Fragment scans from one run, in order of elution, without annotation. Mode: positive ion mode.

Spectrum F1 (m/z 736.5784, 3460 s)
184.008, 1000
184.998, 297
185.995, 120

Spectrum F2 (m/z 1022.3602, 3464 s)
549.128, 262
622.399, 226
623.274, 508
627.656, 254
713.164, 608
755.816, 214
780.869, 212
821.637, 395
834.572, 252
927.360, 642
962.996, 305
978.744, 222
994.818, 337
1004.488, 1000

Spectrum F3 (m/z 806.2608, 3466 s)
184.073, 155
237.079, 1000
238.080, 266
239.076, 260
311.098, 67

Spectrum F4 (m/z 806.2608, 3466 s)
237.013, 132
238.004, 43
239.006, 48
756.425, 146
757.194, 1000

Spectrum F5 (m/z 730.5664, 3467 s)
339.312, 51
340.331, 71
341.328, 47
364.301, 89
365.305, 154
366.322, 112
390.333, 163
391.325, 299
392.324, 281
393.336, 127
394.345, 85
589.609, 1000
712.624, 173

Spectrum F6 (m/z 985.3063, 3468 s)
359.318, 669
624.330, 443
656.455, 472
678.543, 453
715.125, 446
716.171, 588
728.752, 427
774.629, 426
923.064, 614
924.799, 793
926.799, 421
967.380, 676
968.113, 1000
969.489, 644

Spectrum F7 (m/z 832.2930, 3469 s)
184.019, 67
354.995, 53
647.577, 50
649.624, 142
755.121, 390
772.616, 114
773.526, 1000
814.796, 44

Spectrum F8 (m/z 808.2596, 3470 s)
146.982, 199
184.073, 277
237.079, 1000
238.080, 497
239.076, 730
240.078, 132
241.072, 53
311.099, 56
312.099, 44
313.096, 60
603.534, 83
625.515, 210

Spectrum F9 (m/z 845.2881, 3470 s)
184.086, 451
429.140, 81
435.351, 88
562.375, 172
564.317, 133
661.869, 218
704.690, 178
705.715, 858
785.707, 75
786.825, 236
787.652, 1000
803.719, 142
827.807, 184
828.850, 252

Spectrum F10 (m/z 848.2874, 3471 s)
184.039, 1000
237.176, 136
429.056, 170
503.126, 283
550.503, 121
706.673, 103
707.679, 250
725.222, 304
771.262, 579
788.588, 323
789.703, 682
799.178, 357
829.701, 151
830.701, 490

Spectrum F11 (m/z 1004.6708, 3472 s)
219.131, 296
384.187, 212
494.258, 91
550.272, 224
568.394, 169
602.286, 91
640.353, 108
786.536, 404
808.482, 123
834.603, 146
836.599, 117
892.576, 135
948.647, 1000
986.714, 123

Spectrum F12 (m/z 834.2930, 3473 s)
184.002, 165
267.057, 57
281.081, 73
355.128, 225
371.067, 203
429.171, 146
445.166, 152
649.645, 98
651.712, 116
757.308, 376
774.615, 406
775.645, 1000
776.467, 58
791.594, 61

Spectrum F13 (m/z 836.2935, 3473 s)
184.009, 899
355.113, 47
373.081, 40
445.102, 45
447.137, 45
650.594, 66
651.580, 1000
652.599, 128
759.238, 112
775.583, 76
776.584, 930
777.615, 331

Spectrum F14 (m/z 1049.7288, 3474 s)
550.307, 843
766.480, 47
768.232, 411
985.874, 90
986.730, 293
1004.620, 1000
1031.852, 52

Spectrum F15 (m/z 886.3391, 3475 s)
184.034, 86
506.378, 85
629.434, 117
701.699, 157
703.644, 149
740.688, 116
746.760, 68
798.698, 234
799.526, 106
825.271, 110
826.706, 1000
827.625, 431
867.908, 419
868.812, 402

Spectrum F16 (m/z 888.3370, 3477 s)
184.076, 1000
628.678, 427
652.997, 155
703.717, 513
712.076, 157
766.486, 175
801.636, 227
827.976, 324
828.850, 342
829.736, 191
830.806, 243
852.966, 302
869.865, 659
870.682, 515

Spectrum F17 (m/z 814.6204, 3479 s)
184.007, 1000
185.014, 203
185.973, 50
673.577, 47
771.532, 87

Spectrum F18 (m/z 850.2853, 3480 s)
184.030, 448
355.115, 111
478.449, 279
505.162, 140
667.643, 138
709.721, 126
727.061, 134
773.171, 388
790.626, 405
791.612, 1000
801.373, 358
815.079, 142
831.807, 142
832.708, 406

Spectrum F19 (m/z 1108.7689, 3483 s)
604.730, 319
622.576, 75
928.794, 78
946.744, 110
1090.745, 1000

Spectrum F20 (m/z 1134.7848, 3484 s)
630.687, 272
648.742, 66
792.933, 74
810.475, 42
917.073, 42
954.955, 69
971.936, 44
972.902, 97
1100.363, 51
1116.880, 1000

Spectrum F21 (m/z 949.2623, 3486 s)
430.200, 302
523.516, 452
604.698, 209
637.194, 275
653.370, 361
743.950, 230
809.894, 321
831.374, 239
889.896, 252
893.553, 283
906.179, 386
920.920, 207
930.922, 246
931.946, 1000

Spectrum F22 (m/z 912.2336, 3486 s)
281.050, 234
282.051, 171
285.009, 421
287.007, 305
299.061, 305
301.058, 179
343.016, 281
355.069, 473
356.071, 542
357.068, 1000
358.067, 314
359.033, 287
360.031, 270
361.026, 354

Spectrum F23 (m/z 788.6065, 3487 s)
183.999, 1000
184.959, 237
185.945, 75
745.548, 172

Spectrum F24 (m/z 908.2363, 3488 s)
149.045, 102
223.063, 145
225.042, 101
266.999, 62
281.051, 271
285.009, 367
299.061, 333
341.018, 228
355.069, 1000
359.028, 401
371.099, 46
429.088, 88

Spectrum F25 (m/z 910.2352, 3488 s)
149.045, 150
223.064, 212
281.050, 269
282.050, 153
285.009, 456
287.007, 199
299.061, 412
341.018, 245
355.069, 1000
356.069, 448
357.067, 441
359.027, 317
361.028, 234
429.087, 130

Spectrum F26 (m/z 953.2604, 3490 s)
214.032, 142
370.225, 125
383.351, 138
392.327, 192
475.194, 159
587.303, 137
689.608, 189
724.356, 145
741.472, 126
838.639, 128
873.807, 294
895.710, 208
935.148, 1000
935.873, 168

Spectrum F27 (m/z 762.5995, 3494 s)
184.041, 1000
185.027, 199
186.023, 81
621.597, 75
663.464, 231

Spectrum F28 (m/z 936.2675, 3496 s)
267.084, 164
280.974, 347
325.183, 195
341.015, 684
355.126, 511
371.182, 518
429.090, 298
445.034, 1000
759.536, 163
778.673, 142
790.756, 250
835.327, 149
875.658, 189
918.031, 646

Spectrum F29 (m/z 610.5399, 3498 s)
149.045, 102
221.084, 224
239.095, 108
281.051, 116
283.263, 67
285.009, 161
299.061, 136
355.069, 1000
400.985, 81
415.036, 95

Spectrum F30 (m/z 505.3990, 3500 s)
281.134, 357
282.051, 196
283.085, 300
364.379, 94
417.147, 266
442.385, 84
445.411, 92
447.337, 116
459.679, 191
460.356, 429
469.503, 210
487.510, 1000
488.488, 205
489.155, 193

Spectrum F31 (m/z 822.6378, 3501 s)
184.024, 782
184.898, 51
681.664, 1000
740.607, 47
762.646, 42
763.600, 119
822.639, 117

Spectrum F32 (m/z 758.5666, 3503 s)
184.034, 1000
281.039, 54
503.126, 61
574.531, 69
575.517, 49
596.738, 97
617.589, 214
697.544, 56
698.547, 631
699.534, 472
740.766, 43

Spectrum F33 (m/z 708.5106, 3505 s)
184.073, 80
495.265, 611
551.327, 1000
607.390, 625
663.452, 156

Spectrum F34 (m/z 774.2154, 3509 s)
184.029, 146
206.987, 87
237.024, 1000
311.050, 153
355.063, 171
371.053, 232
385.101, 73
429.064, 83
459.102, 63
632.677, 47
633.559, 43
731.592, 150

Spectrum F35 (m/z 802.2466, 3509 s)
183.997, 585
185.097, 82
418.377, 194
660.647, 142
661.631, 196
677.670, 104
678.604, 127
679.633, 120
742.692, 85
743.653, 68
758.545, 1000
759.581, 840
783.796, 104
784.764, 139

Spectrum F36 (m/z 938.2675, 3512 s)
281.103, 1000
281.982, 330
283.182, 456
341.069, 695
342.971, 483
355.121, 942
357.178, 408
371.264, 572
373.169, 284
445.098, 713
513.504, 285
555.417, 307
879.530, 375
919.985, 305

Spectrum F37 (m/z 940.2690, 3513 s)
341.059, 529
341.975, 387
371.273, 294
372.389, 582
373.177, 573
430.346, 475
431.079, 665
446.231, 705
447.176, 502
711.619, 308
853.827, 338
891.242, 569
922.062, 898
922.929, 1000

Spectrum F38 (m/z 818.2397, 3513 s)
120.966, 153
146.982, 113
164.008, 263
184.073, 1000
185.077, 55
635.537, 78
655.565, 176
677.547, 411
759.528, 143
775.522, 51

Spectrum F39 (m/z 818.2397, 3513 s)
183.976, 191
632.849, 62
633.622, 171
677.582, 769
695.606, 74
758.636, 233
759.583, 1000
774.673, 89
775.556, 929
799.778, 66
800.710, 60

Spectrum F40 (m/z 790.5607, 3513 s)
120.966, 50
164.008, 82
184.073, 1000
185.077, 100
186.078, 64
385.273, 57
649.515, 186

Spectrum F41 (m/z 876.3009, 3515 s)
184.045, 380
341.073, 259
355.011, 634
371.078, 900
429.153, 492
445.067, 625
577.413, 403
578.373, 319
669.244, 250
815.671, 573
816.601, 1000
817.653, 861
857.894, 781
858.688, 894

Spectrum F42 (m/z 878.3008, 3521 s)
355.057, 179
373.132, 190
577.474, 244
641.304, 196
693.686, 217
742.659, 173
791.627, 262
796.666, 425
814.780, 242
815.765, 418
818.584, 1000
819.723, 510
859.758, 592
860.778, 561

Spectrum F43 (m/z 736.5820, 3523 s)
184.041, 1000
185.027, 293
186.036, 124

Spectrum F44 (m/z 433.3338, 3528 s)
85.095, 339
127.053, 564
141.056, 602
148.913, 181
275.029, 1000
289.012, 866
293.149, 208
307.138, 254
318.915, 122
320.879, 670
322.851, 620
345.083, 100
415.367, 213
423.985, 136

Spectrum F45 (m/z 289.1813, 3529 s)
106.124, 229
107.137, 110
135.103, 72
159.077, 51
173.133, 56
181.825, 77
191.141, 63
205.198, 48
229.232, 154
233.277, 56
244.093, 112
247.194, 68
271.247, 1000
272.204, 122

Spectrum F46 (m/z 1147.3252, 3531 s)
281.090, 76
282.117, 40
341.061, 110
355.087, 251
356.065, 114
429.132, 292
430.148, 203
445.175, 69
446.091, 45
503.224, 84
504.124, 77
1111.229, 168
1112.301, 1000

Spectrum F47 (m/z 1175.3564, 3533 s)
281.101, 208
282.125, 248
283.079, 203
341.083, 399
355.101, 866
356.064, 467
357.153, 702
371.094, 339
429.141, 1000
430.230, 375
431.201, 525
503.097, 220
504.275, 369
1113.278, 720

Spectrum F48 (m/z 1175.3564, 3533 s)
267.072, 187
281.089, 185
341.042, 188
342.017, 223
355.042, 786
356.088, 307
371.036, 312
429.161, 1000
430.123, 515
445.091, 167
503.180, 257
504.180, 207
1111.505, 166
1112.290, 333

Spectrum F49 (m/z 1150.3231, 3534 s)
343.020, 72
355.157, 101
356.129, 136
357.110, 102
358.144, 66
359.112, 44
429.095, 112
430.230, 65
431.130, 97
432.117, 55
504.210, 59
505.140, 55
1099.366, 57
1115.171, 1000

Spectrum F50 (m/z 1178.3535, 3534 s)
341.085, 248
355.138, 669
356.088, 380
357.142, 730
358.122, 249
373.184, 234
429.072, 545
430.175, 484
431.133, 792
432.184, 385
433.197, 236
503.287, 243
505.233, 288
1115.304, 1000

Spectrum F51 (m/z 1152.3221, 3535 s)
127.920, 643
128.031, 1000
128.142, 180
1136.250, 99
1137.261, 117

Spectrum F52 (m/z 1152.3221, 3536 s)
357.143, 106
431.170, 100
1117.263, 1000

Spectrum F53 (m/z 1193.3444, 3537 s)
534.914, 288
540.618, 295
649.521, 355
746.519, 432
785.196, 331
824.636, 280
826.573, 492
867.852, 420
1021.982, 456
1045.963, 345
1051.757, 698
1134.038, 283
1156.477, 360
1175.890, 1000

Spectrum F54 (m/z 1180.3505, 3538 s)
342.906, 252
355.116, 562
356.121, 246
357.153, 1000
429.313, 294
430.083, 596
431.161, 525
432.316, 345
433.158, 370
505.261, 255
507.238, 448
1115.716, 377
1116.689, 545
1117.385, 769

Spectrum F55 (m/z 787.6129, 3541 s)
184.007, 1000
185.005, 164
186.038, 41
728.560, 41
769.746, 103

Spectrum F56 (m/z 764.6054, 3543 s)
184.032, 1000
185.031, 262
186.029, 100

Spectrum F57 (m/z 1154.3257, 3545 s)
1153.463, 1000
1154.310, 624

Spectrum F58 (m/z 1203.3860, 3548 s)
577.778, 310
637.249, 365
686.623, 329
726.840, 303
806.265, 470
933.785, 348
945.815, 279
1045.846, 257
1086.834, 437
1099.271, 337
1103.918, 247
1144.022, 365
1144.737, 250
1186.337, 1000

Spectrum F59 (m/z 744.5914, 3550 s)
184.007, 1000
504.353, 71
603.569, 958
684.571, 194
685.527, 221

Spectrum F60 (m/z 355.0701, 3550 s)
103.093, 394
175.113, 283
267.068, 1000
284.977, 56
337.246, 135
339.069, 55

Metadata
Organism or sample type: Mus musculus
Mass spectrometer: LTQ Orbitrap Velos Pro
Preparation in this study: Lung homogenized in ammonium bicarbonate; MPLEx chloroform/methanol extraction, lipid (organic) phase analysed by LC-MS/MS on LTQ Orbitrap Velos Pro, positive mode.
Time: 7 days
Treatment: mock inoculation (PBS)
Material: lung
Method: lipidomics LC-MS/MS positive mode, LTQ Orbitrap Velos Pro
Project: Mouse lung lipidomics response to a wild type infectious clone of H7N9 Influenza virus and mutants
